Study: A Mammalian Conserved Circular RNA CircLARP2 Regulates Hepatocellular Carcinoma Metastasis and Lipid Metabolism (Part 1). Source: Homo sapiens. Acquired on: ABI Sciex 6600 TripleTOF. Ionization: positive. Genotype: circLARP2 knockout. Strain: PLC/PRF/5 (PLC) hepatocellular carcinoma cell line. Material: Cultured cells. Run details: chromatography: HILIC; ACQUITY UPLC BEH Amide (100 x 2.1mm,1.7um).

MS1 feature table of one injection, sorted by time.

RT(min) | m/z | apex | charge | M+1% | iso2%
16.57 | 722.6428 | 3.2e6 | 1 | 50 | -
16.57 | 1411.9584 | 2.8e6 | 1 | 83 | -
16.57 | 1097.8948 | 1.9e6 | 1 | 86 | -
16.59 | 970.7833 | 3.5e6 | 1 | 56 | -
16.59 | 998.8137 | 2.6e6 | 1 | 69 | -
16.59 | 694.6113 | 2.4e6 | 1 | 47 | -
16.59 | 944.7682 | 1.7e6 | - | - | -
16.59 | 1502.0001 | 1.7e6 | 1 | 87 | -
16.59 | 886.7592 | 1.7e6 | 1 | 50 | -
16.60 | 1437.9735 | 1.2e7 | 1 | 91 | 45
16.60 | 972.7957 | 1.9e6 | - | - | -
16.62 | 1042.8384 | 4.1e6 | 1 | 66 | 33
16.62 | 1497.0496 | 3.9e6 | 1 | 84 | -
16.62 | 1487.0658 | 3.7e6 | 1 | 80 | -
16.62 | 591.5251 | 3.4e6 | 1 | 20 | -
16.63 | 1442.0083 | 1.8e7 | 1 | 87 | 46
16.63 | 844.7367 | 1.8e7 | 1 | 59 | -
16.63 | 520.5078 | 1.6e7 | 1 | 39 | -
16.63 | 1459.0349 | 1.3e7 | 1 | 90 | 79
16.63 | 1463.9882 | 6.3e6 | 1 | 112 | -
16.63 | 587.5020 | 3.4e6 | 1 | 36 | -
16.63 | 615.5331 | 2.6e6 | 1 | 35 | -
16.63 | 744.6484 | 2.4e6 | - | - | -
16.63 | 849.6926 | 2.3e6 | 1 | 58 | -
16.63 | 502.4974 | 1.9e6 | 1 | 28 | -
16.64 | 264.2679 | 4.0e6 | 1 | 19 | -
16.64 | 518.4922 | 3.2e6 | 1 | 43 | -
16.64 | 764.7472 | 2.0e6 | 1 | 61 | -
16.66 | 868.7367 | 9.9e6 | 1 | 67 | -
16.66 | 786.6734 | 8.5e6 | 1 | 68 | 20
16.66 | 778.7627 | 3.9e6 | 1 | 54 | -
16.66 | 899.7098 | 3.4e6 | 1 | 58 | -
16.66 | 763.5979 | 2.6e6 | 1 | 49 | -
16.66 | 925.7242 | 2.1e6 | 1 | 76 | -
16.66 | 1468.0281 | 1.9e6 | - | - | -
16.68 | 948.7986 | 2.0e7 | 1 | 66 | -
16.68 | 369.3507 | 1.1e7 | - | - | -
16.68 | 804.7782 | 9.4e6 | 1 | 54 | 18
16.68 | 546.5232 | 3.3e6 | 1 | 35 | -
16.68 | 785.6595 | 2.3e6 | - | - | -
16.68 | 373.2727 | 1.9e6 | 1 | 30 | -
16.68 | 758.6417 | 1.9e6 | 1 | 68 | -
16.69 | 920.7680 | 2.4e7 | 1 | 73 | -
16.69 | 808.7354 | 1.8e7 | 1 | 47 | 15
16.69 | 754.6896 | 4.4e6 | 1 | 47 | 12
16.69 | 811.6765 | 1.9e6 | 1 | 58 | -
16.69 | 509.4556 | 1.9e6 | 1 | 43 | -
16.69 | 649.5169 | 1.7e6 | 1 | 41 | -
16.71 | 780.7056 | 1.7e7 | 1 | 57 | -
16.71 | 1473.9680 | 1.8e6 | 1 | 94 | -
16.71 | 952.8082 | 1.8e6 | - | - | -
16.72 | 806.7211 | 2.8e7 | 1 | 57 | -
16.72 | 834.7517 | 2.0e7 | 1 | 56 | 18
16.72 | 1425.9730 | 1.6e7 | 1 | 82 | -
16.72 | 1377.9774 | 1.0e7 | 1 | 81 | 33
16.72 | 535.4711 | 5.5e6 | 1 | 40 | -
16.72 | 1278.3502 | 3.4e6 | 1 | 63 | 55
16.72 | 507.4398 | 2.7e6 | 1 | 40 | -
16.72 | 1276.3514 | 2.2e6 | 1 | 111 | -
16.73 | 1049.8961 | 2.7e7 | 1 | 71 | 28
16.73 | 997.8647 | 1.6e7 | 1 | 72 | 27
16.73 | 1075.9116 | 8.6e6 | 1 | 80 | 32
16.73 | 561.5564 | 7.1e6 | 1 | 33 | -
16.73 | 1395.0032 | 6.0e6 | 1 | 94 | 41
16.73 | 1399.9598 | 3.9e6 | 1 | 86 | -
16.76 | 832.7367 | 1.9e7 | 1 | 55 | -
16.76 | 860.7677 | 1.2e7 | 1 | 58 | -
16.76 | 946.7836 | 1.1e7 | 1 | 70 | -
16.76 | 786.5989 | 7.2e6 | - | - | -
16.76 | 974.8142 | 7.2e6 | 1 | 62 | -
16.76 | 972.7995 | 2.8e6 | - | - | -
16.76 | 383.3296 | 2.6e6 | 1 | 36 | -
16.76 | 1467.9499 | 2.2e6 | 1 | 89 | 45
16.79 | 1501.0811 | 1.2e7 | 1 | 93 | 43
16.81 | 1478.0005 | 1.9e7 | 1 | 94 | 58
16.81 | 1000.8284 | 2.0e6 | 1 | 82 | 37
16.82 | 858.7526 | 8.6e6 | 1 | 67 | -
16.82 | 409.3818 | 3.1e6 | 1 | 42 | -
16.82 | 927.8071 | 2.0e6 | - | - | -
16.82 | 1058.8700 | 1.7e6 | 1 | 57 | -
16.84 | 870.7522 | 2.9e7 | 1 | 61 | -
16.84 | 899.7862 | 1.3e7 | - | - | -
16.84 | 973.8019 | 2.1e6 | - | - | -
16.85 | 886.7837 | 6.2e6 | 1 | 59 | -
16.85 | 1482.0389 | 5.2e6 | 1 | 93 | -
16.85 | 980.8032 | 4.5e6 | 1 | 60 | 31
16.85 | 978.7881 | 2.8e6 | 1 | 72 | -
16.85 | 875.7089 | 2.3e6 | 1 | 51 | -
16.86 | 952.7726 | 7.4e6 | 1 | 74 | 29
16.86 | 695.5018 | 6.4e6 | 1 | 46 | -
16.86 | 936.7973 | 4.7e6 | 1 | 55 | -
16.86 | 778.7626 | 4.4e6 | 1 | 74 | -
16.86 | 804.7781 | 3.5e6 | 1 | 62 | -
16.86 | 786.7680 | 3.4e6 | 1 | 54 | -
16.86 | 1500.0738 | 3.2e6 | - | - | -
16.86 | 962.8140 | 2.4e6 | 1 | 82 | -
16.86 | 717.6738 | 2.4e6 | 1 | 72 | -
16.88 | 908.7686 | 8.8e6 | 1 | 63 | -
16.88 | 1435.0330 | 7.1e6 | 1 | 63 | 38
16.88 | 934.7833 | 6.6e6 | 1 | 54 | -
